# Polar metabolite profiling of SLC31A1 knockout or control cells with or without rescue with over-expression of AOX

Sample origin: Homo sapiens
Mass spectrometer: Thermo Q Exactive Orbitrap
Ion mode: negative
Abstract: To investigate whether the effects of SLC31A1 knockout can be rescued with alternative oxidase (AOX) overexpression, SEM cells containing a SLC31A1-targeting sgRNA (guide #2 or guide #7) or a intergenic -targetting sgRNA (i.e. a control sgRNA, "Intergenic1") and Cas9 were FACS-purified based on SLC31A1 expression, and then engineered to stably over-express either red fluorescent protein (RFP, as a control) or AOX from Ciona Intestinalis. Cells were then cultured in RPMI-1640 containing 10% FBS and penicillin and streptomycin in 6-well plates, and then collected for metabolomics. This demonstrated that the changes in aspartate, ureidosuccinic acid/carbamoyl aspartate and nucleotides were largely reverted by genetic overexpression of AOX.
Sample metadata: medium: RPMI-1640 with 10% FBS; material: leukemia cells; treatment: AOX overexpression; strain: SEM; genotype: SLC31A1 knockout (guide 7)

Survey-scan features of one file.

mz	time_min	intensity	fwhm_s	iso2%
193.036	12.20	9.8e4	35	-
507.101	12.20	9.2e4	51	-
497.079	12.20	7.7e4	84	-
315.036	12.20	7.5e4	25	-
339.058	12.22	9.0e5	17	-
259.046	12.22	6.0e5	28	-
267.072	12.22	2.5e5	13	-
99.009	12.23	7.7e5	322	-
257.031	12.23	3.8e5	14	-
257.982	12.23	2.5e5	4	-
559.098	12.23	1.9e5	15	-
319.049	12.23	1.2e5	23	-
177.041	12.23	8.3e4	46	-
154.003	12.26	1.8e5	23	-
219.051	12.26	1.4e5	25	-
565.107	12.26	1.2e5	54	-
307.031	12.28	5.8e5	12	-
599.112	12.28	1.1e5	37	-
251.041	12.28	1.0e5	13	-
101.061	12.28	8.8e4	348	-
449.057	12.30	2.1e5	41	-
89.024	12.31	1.2e6	207	-
378.049	12.31	3.0e5	29	-
141.020	12.31	2.3e5	43	-
431.048	12.31	1.9e5	14	-
96.977	12.31	1.8e5	219	-
154.004	12.31	1.8e5	25	-
363.057	12.31	9.4e4	30	-
317.052	12.33	1.1e5	29	-
200.998	12.33	1.5e5	358	-
199.008	12.33	1.3e5	65	-
112.999	12.33	1.0e5	348	-
611.114	12.33	8.8e4	17	-
130.999	12.33	8.0e4	20	-
355.053	12.33	7.5e4	14	-
377.054	12.33	7.3e4	30	-
151.051	12.33	7.1e4	6	-
533.079	12.36	1.4e5	45	-
422.089	12.36	1.0e5	10	-
143.072	12.36	9.1e4	342	-
293.015	12.36	7.2e4	5	-
198.004	12.38	1.6e6	68	-
207.015	12.38	1.1e6	6	-
364.992	12.38	5.4e5	3	-
379.033	12.38	3.6e5	3	-
259.985	12.38	3.5e5	4	-
391.033	12.38	2.1e5	3	-
153.991	12.38	2.1e5	14	-
265.020	12.38	2.1e5	3	-
425.039	12.38	1.9e5	5	-
335.044	12.38	1.8e5	3	-
276.987	12.38	1.7e5	5	-
185.987	12.38	1.5e5	80	-
153.991	12.38	1.4e5	11	-
175.017	12.38	1.3e5	6	-
350.976	12.38	1.2e5	3	-
260.993	12.38	1.2e5	4	-
146.046	12.38	1.1e5	18	-
341.016	12.38	1.1e5	15	-
477.069	12.38	1.0e5	11	-
175.033	12.38	1.0e5	6	-
181.992	12.38	7.8e4	9	-
134.994	12.38	7.6e4	15	-
367.071	12.38	7.4e4	22	-
175.032	12.38	7.4e4	8	-
148.033	12.38	7.2e4	209	-
87.009	12.41	6.4e5	14	-
112.988	12.41	3.3e5	134	-
312.037	12.41	3.2e5	15	-
383.048	12.41	2.3e5	18	-
405.069	12.41	2.0e5	91	-
403.053	12.41	1.4e5	22	-
123.057	12.41	7.7e4	40	-
138.002	12.41	7.2e4	57	-
249.026	12.43	1.9e5	12	-
146.025	12.44	1.1e5	343	-
84.009	12.44	7.8e4	119	-
371.027	12.46	1.9e5	18	-
123.999	12.49	1.2e6	14	-
158.994	12.49	7.3e4	12	-
427.055	12.51	9.0e5	33	-
261.025	12.51	4.6e5	31	-
172.025	12.51	3.9e5	25	-
426.058	12.51	2.3e5	22	-
391.053	12.51	1.4e5	43	-
96.009	12.51	1.0e5	343	-
216.015	12.54	1.1e6	28	-
361.042	12.56	5.3e5	20	-
387.058	12.56	2.4e5	22	-
74.025	12.56	2.0e5	358	-
71.014	12.59	2.0e5	334	-
339.047	12.59	1.3e5	17	-
129.056	12.59	9.9e4	348	-
353.037	12.62	3.5e5	14	-
309.047	12.62	1.7e5	29	-
381.032	12.64	1.7e5	14	-
153.031	12.64	1.5e5	351	-
185.009	12.64	1.4e5	25	-
114.020	12.64	1.1e5	345	-
153.991	12.64	9.6e4	14	-
257.982	12.66	9.1e4	6	-
567.124	12.66	7.6e4	32	-
515.090	12.67	3.3e5	32	-
369.009	12.67	1.4e5	14	-
495.080	12.67	1.1e5	20	-
579.029	12.67	1.0e5	12	-
505.064	12.67	7.7e4	15	-
198.017	12.69	7.1e4	11	-
477.069	12.71	9.5e4	20	-
409.044	12.72	3.8e5	31	-
285.026	12.72	1.6e5	20	-
408.047	12.72	9.6e4	29	-
166.999	12.72	7.4e4	28	-
187.966	12.74	3.4e5	15	-
143.976	12.74	1.7e5	14	-
129.092	12.74	9.2e4	351	-
347.004	12.74	7.4e4	17	-
231.015	12.77	7.4e5	17	-
451.074	12.77	3.3e5	54	-
231.051	12.77	1.6e5	18	-
345.060	12.77	1.2e5	12	-
245.031	12.79	3.8e5	15	-
257.982	12.79	1.3e5	3	-
159.030	12.79	6.9e5	14	-
162.894	12.79	1.0e5	43	-
160.893	12.79	7.3e4	34	-
424.055	12.82	9.6e4	32	-
169.015	12.85	7.6e5	17	-
187.025	12.85	3.3e5	17	-
189.041	12.85	1.2e5	40	-
477.090	12.85	9.3e4	28	-
153.990	12.85	9.2e4	31	-
116.983	12.87	1.1e6	12	-
303.036	12.87	3.2e5	28	-
219.015	12.87	2.8e5	25	-
157.014	12.87	2.7e5	25	-
349.042	12.87	2.6e5	39	-
537.108	12.87	1.4e5	19	-
493.064	12.87	1.1e5	34	-
397.044	12.89	1.8e5	25	-
379.033	12.90	3.4e5	14	-
139.004	12.90	1.2e5	54	-
378.037	12.90	1.0e5	17	-
215.998	12.90	9.1e4	19	-
73.030	12.92	2.1e5	25	-
338.045	12.95	5.1e5	17	-
210.986	12.95	1.4e5	17	-
391.033	12.95	1.3e5	48	-
379.016	12.95	1.1e5	9	-
297.047	12.95	1.0e5	23	-
124.988	12.95	9.9e4	19	-
154.004	12.95	8.8e4	9	-
581.101	12.95	8.6e4	45	-
317.016	12.97	9.1e4	52	-
593.102	12.97	7.1e4	19	-
128.035	13.05	1.1e6	46	-
307.031	13.05	5.1e5	17	-
659.094	13.05	1.5e5	14	-
154.003	13.05	7.7e4	14	-
293.052	13.07	1.2e5	25	-
257.982	13.08	3.1e5	2	-
259.985	13.08	8.4e4	3	-
125.996	13.08	7.5e4	11	-
365.037	13.10	1.7e5	21	-
72.993	13.10	1.4e5	32	-
370.956	13.12	9.8e4	22	-
367.053	13.13	2.7e5	31	-
140.983	13.13	1.7e5	12	-
292.978	13.13	1.4e5	20	-
320.035	13.18	7.3e4	19	-
319.031	13.23	6.0e5	20	-
419.048	13.23	5.0e5	22	-
373.042	13.23	2.7e5	20	-
387.058	13.23	2.2e5	15	-
343.031	13.23	1.2e5	22	-
265.020	13.23	1.1e5	17	-
345.059	13.28	1.3e5	14	-
467.069	13.28	8.9e4	66	-
257.031	13.31	2.1e5	26	-
487.073	13.31	9.8e4	21	-
635.094	13.31	9.0e4	12	-
342.045	13.33	4.5e5	12	-
289.020	13.33	3.8e5	17	-
159.528	13.33	1.4e5	14	-
533.079	13.33	1.4e5	22	-
172.062	13.33	8.8e4	12	-
240.052	13.36	4.7e5	11	-
110.025	13.36	3.6e5	270	-
216.052	13.36	2.1e5	14	-
364.028	13.36	8.8e4	11	-
335.063	13.41	1.2e5	19	-
355.053	13.41	1.1e5	14	-
286.021	13.41	8.0e4	11	-
275.041	13.41	1.5e6	16	2
197.010	13.41	3.2e5	25	-
433.063	13.44	2.1e5	62	-
437.058	13.44	2.0e5	19	-
479.069	13.46	2.3e5	40	-
227.020	13.46	2.3e5	32	-
154.004	13.49	7.8e4	91	-
